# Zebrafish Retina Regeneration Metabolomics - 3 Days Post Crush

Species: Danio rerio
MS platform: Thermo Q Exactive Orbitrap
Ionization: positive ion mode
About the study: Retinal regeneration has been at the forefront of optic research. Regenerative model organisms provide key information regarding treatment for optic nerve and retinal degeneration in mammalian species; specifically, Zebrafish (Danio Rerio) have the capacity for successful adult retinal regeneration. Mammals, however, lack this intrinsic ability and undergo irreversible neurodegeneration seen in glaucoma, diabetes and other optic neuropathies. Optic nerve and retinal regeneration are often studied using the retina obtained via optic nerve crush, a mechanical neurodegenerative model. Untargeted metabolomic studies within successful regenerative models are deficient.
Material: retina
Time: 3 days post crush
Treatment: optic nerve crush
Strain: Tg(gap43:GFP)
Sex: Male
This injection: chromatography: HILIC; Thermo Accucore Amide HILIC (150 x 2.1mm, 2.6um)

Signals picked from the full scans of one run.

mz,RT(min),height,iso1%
338.182,7.15,3.7e5,-
204.098,7.15,3.2e5,-
719.083,7.15,2.5e5,-
180.087,7.15,2.3e5,-
568.184,7.15,2.1e5,-
160.060,7.15,1.9e5,-
227.064,7.15,1.4e5,-
292.082,7.15,1.3e5,-
371.036,7.16,2.1e6,10
247.129,7.16,7.5e5,-
231.097,7.16,5.0e5,-
270.108,7.16,3.0e5,-
393.018,7.16,2.6e5,-
277.150,7.16,1.4e5,-
163.071,7.18,4.6e5,-
238.038,7.18,3.5e5,-
490.995,7.18,3.0e5,-
260.197,7.18,2.3e5,-
255.064,7.20,6.7e5,-
229.118,7.20,5.7e5,-
277.046,7.20,1.9e5,-
266.123,7.20,1.4e5,-
169.097,7.22,2.2e6,-
134.027,7.22,4.5e5,-
165.095,7.22,3.4e5,-
226.084,7.22,1.4e5,-
276.119,7.23,2.4e6,10
347.145,7.23,6.9e5,-
367.134,7.23,6.6e5,14
361.171,7.23,4.7e5,-
441.155,7.23,2.7e5,-
252.144,7.23,2.4e5,-
186.112,7.23,2.4e5,-
192.032,7.23,1.8e5,-
219.170,7.23,1.6e5,-
283.140,7.23,1.5e5,-
316.176,7.23,1.5e5,-
290.080,7.25,1.8e6,10
277.103,7.25,1.5e6,11
259.092,7.25,7.3e5,-
